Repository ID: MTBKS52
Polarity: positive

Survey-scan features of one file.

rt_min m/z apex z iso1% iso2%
0.08 131.926 2.0e0 - - -
0.09 208.946 1.1e1 - - -
0.09 156.952 4.3e0 - - -
0.11 139.970 1.3e1 - - -
0.11 101.043 1.3e1 - - -
0.11 112.964 1.1e1 - - -
0.11 165.072 5.5e0 - - -
0.13 142.957 1.3e1 - - -
0.13 100.515 5.1e0 - - -
0.14 107.964 5.1e0 - - -
0.14 176.982 4.1e0 - - -
0.14 181.005 3.0e0 - - -
0.15 139.031 1.4e1 - - -
0.15 100.515 5.1e0 - - -
0.16 186.963 5.2e1 - - -
0.17 210.928 2.0e1 - - -
0.18 171.998 9.1e0 - - -
0.18 223.927 4.1e0 - - -
0.18 112.012 4.1e0 - - -
0.19 112.985 4.1e0 - - -
0.19 145.963 1.0e1 - - -
0.20 113.966 3.1e1 - - -
0.20 135.944 8.1e0 - - -
0.20 111.965 3.0e0 - - -
0.21 157.058 6.1e0 - - -
0.21 208.936 4.1e0 - - -
0.21 100.922 3.0e0 - - -
0.21 211.080 2.0e0 - - -
0.23 149.959 1.9e1 - - -
0.23 114.076 3.7e0 - - -
0.24 111.027 2.1e1 - - -
0.25 144.966 4.1e0 - - -
0.25 132.979 4.1e0 - - -
0.26 130.969 6.5e1 - - -
0.26 151.957 9.3e0 - - -
0.27 117.934 1.3e1 - - -
0.29 107.080 3.0e0 - - -
0.30 193.924 1.1e1 - - -
0.30 148.943 3.0e0 - - -
0.31 129.045 1.0e1 - - -
0.31 101.968 4.1e0 - - -
0.31 116.986 3.0e0 - - -
0.32 130.030 4.1e0 - - -
0.33 143.959 3.1e1 - - -
0.34 114.976 1.1e1 - - -
0.35 128.029 7.5e0 - - -
0.35 102.087 5.1e0 - - -
0.36 119.063 6.1e0 - - -
0.36 160.999 3.0e0 - - -
0.36 465.821 2.0e0 - - -
0.36 157.031 7.1e0 - - -
0.38 160.968 4.1e0 - - -
0.38 105.970 3.0e0 - - -
0.39 107.064 3.0e0 - - -
0.40 186.962 4.6e1 - - -
0.40 145.958 2.0e1 - - -
0.40 107.950 1.0e1 - - -
0.40 126.962 3.0e0 - - -
0.41 179.073 5.1e0 - - -
0.41 137.073 4.1e0 - - -
0.41 210.924 9.1e0 - - -
0.41 102.022 6.1e0 - - -
0.41 126.980 3.0e0 - - -
0.42 158.006 2.0e1 - - -
0.42 297.074 8.1e0 - - -
0.43 465.821 2.0e0 - - -
0.44 130.009 1.1e1 - - -
0.44 129.038 7.6e0 - - -
0.44 153.957 6.3e0 - - -
0.44 304.898 4.1e0 - - -
0.45 159.991 7.1e0 - - -
0.46 113.969 2.3e1 - - -
0.46 145.929 1.6e1 - - -
0.46 102.097 6.1e0 - - -
0.46 137.964 2.0e0 - - -
0.47 157.038 7.5e0 - - -
0.48 186.966 4.4e1 - - -
0.48 139.962 1.1e1 - - -
0.48 130.019 9.1e0 - - -
0.48 156.962 9.1e0 - - -
0.48 119.069 3.0e0 - - -
0.49 128.037 6.1e0 - - -
0.50 139.024 1.4e1 - - -
0.51 113.970 3.1e1 - - -
0.51 111.029 2.6e1 - - -
0.52 210.933 1.3e1 - - -
0.53 106.990 4.1e0 - - -
0.54 142.978 1.3e1 - - -
0.56 143.960 2.8e1 - - -
0.57 153.132 3.0e0 - - -
0.57 161.965 3.0e0 - - -
0.57 142.960 2.1e1 - - -
0.57 112.965 6.1e0 - - -
0.57 141.021 4.6e0 - - -
0.58 117.938 2.4e1 - - -
0.58 165.053 4.6e0 - - -
0.60 131.927 3.0e0 - - -
0.61 130.971 7.5e1 - - -
0.62 135.945 1.3e1 - - -
0.63 100.520 3.0e0 - - -
0.63 145.932 2.1e1 - - -
0.65 143.120 2.0e0 - - -
0.67 129.144 1.4e1 - - -
0.69 146.166 5.6e1 - - -
0.70 151.955 3.3e1 - - -
0.70 758.853 2.2e1 - - -
0.71 269.956 6.3e1 - - -
0.71 170.067 3.1e1 - - -
0.71 450.892 2.3e1 - - -
0.72 156.020 6.5e1 - - -
0.72 444.839 5.8e1 - - -
0.72 183.968 5.3e1 - - -
0.72 117.953 3.7e1 - - -
0.72 139.027 2.0e1 - - -
0.73 105.008 5.6e1 - - -
0.74 152.039 6.6e1 - - -
0.78 866.606 7.6e1 - - -
0.83 187.038 7.7e1 - - -
0.84 133.064 6.3e1 - - -
0.85 120.068 9.6e1 - - -
0.85 149.070 9.4e1 - - -
0.94 225.021 5.4e1 - - -
0.94 149.074 2.8e1 - - -
0.95 740.171 4.3e1 - - -
0.95 120.072 2.5e1 - - -
0.96 134.051 6.8e1 - - -
0.98 843.169 7.6e1 - - -
1.00 104.108 4.8e1 - - -
1.03 837.143 6.5e1 - - -
1.07 177.044 3.0e1 - - -
1.07 134.041 2.9e1 - - -
1.09 106.055 1.2e1 - - -
1.09 323.031 6.1e0 - - -
1.10 130.053 5.3e1 - - -
1.10 158.961 2.0e1 - - -
1.11 530.029 1.4e1 - - -
1.12 169.015 2.3e1 - - -
1.12 116.046 1.1e1 - - -
1.12 113.965 1.1e1 - - -
1.12 394.028 1.1e1 - - -
1.12 175.113 8.1e0 - - -
1.12 405.024 6.1e0 - - -
1.13 101.050 1.1e1 - - -
1.14 321.960 4.4e1 - - -
1.14 494.059 1.2e1 - - -
1.16 141.962 4.0e1 - - -
1.18 147.079 4.3e1 - - -
1.18 202.971 7.4e0 - - -
1.18 247.027 4.1e1 - - -
1.18 202.944 1.1e1 - - -
1.18 384.078 9.1e0 - - -
1.19 113.032 1.4e1 - - -
1.21 113.963 9.1e0 - - -
1.22 133.064 1.0e1 - - -
1.22 487.018 7.2e0 - - -
1.23 130.056 5.3e1 - - -
1.23 169.008 9.0e0 - - -
1.23 246.968 8.4e0 - - -
1.23 184.981 6.1e0 - - -
1.23 366.101 1.6e1 - - -
1.24 127.041 1.8e1 - - -
1.26 145.045 1.0e1 - - -
1.26 102.057 9.1e0 - - -
1.28 141.964 6.2e1 - - -
1.28 113.968 1.7e1 - - -
1.29 543.084 1.0e1 - - -
1.29 116.055 6.1e0 - - -
1.29 138.055 2.0e1 - - -
1.34 169.032 1.1e1 - - -
1.34 134.063 1.1e1 - - -
1.34 227.048 9.1e0 - - -
1.35 139.030 1.7e1 - - -
1.36 365.108 7.4e1 - - -
1.36 127.045 1.5e1 - - -
1.37 202.958 2.2e1 - - -
1.37 227.010 9.1e0 - - -
1.38 141.963 7.1e1 - - -
1.39 116.041 5.1e0 - - -
1.40 497.017 8.1e0 - - -
1.40 143.044 1.0e1 - - -
1.41 492.193 1.5e1 - - -
1.42 251.077 7.1e1 - - -
1.42 365.107 5.3e1 - - -
1.42 104.057 2.0e1 - - -
1.42 106.054 6.1e0 - - -
1.43 134.043 1.4e1 - - -
1.44 158.965 5.0e1 - - -
1.45 128.957 1.3e1 - - -
1.45 311.084 1.3e1 - - -
1.46 113.963 1.1e1 - - -
1.47 130.052 2.3e1 - - -
1.49 344.931 1.3e1 - - -
1.51 149.960 5.1e0 - - -
1.51 169.022 9.5e1 - - -
1.51 143.040 2.5e1 - - -
1.52 427.007 7.8e0 - - -
1.53 449.982 8.1e1 - - -
1.53 141.022 2.4e1 - - -
1.53 222.053 1.7e1 - - -
1.53 336.945 1.0e1 - - -
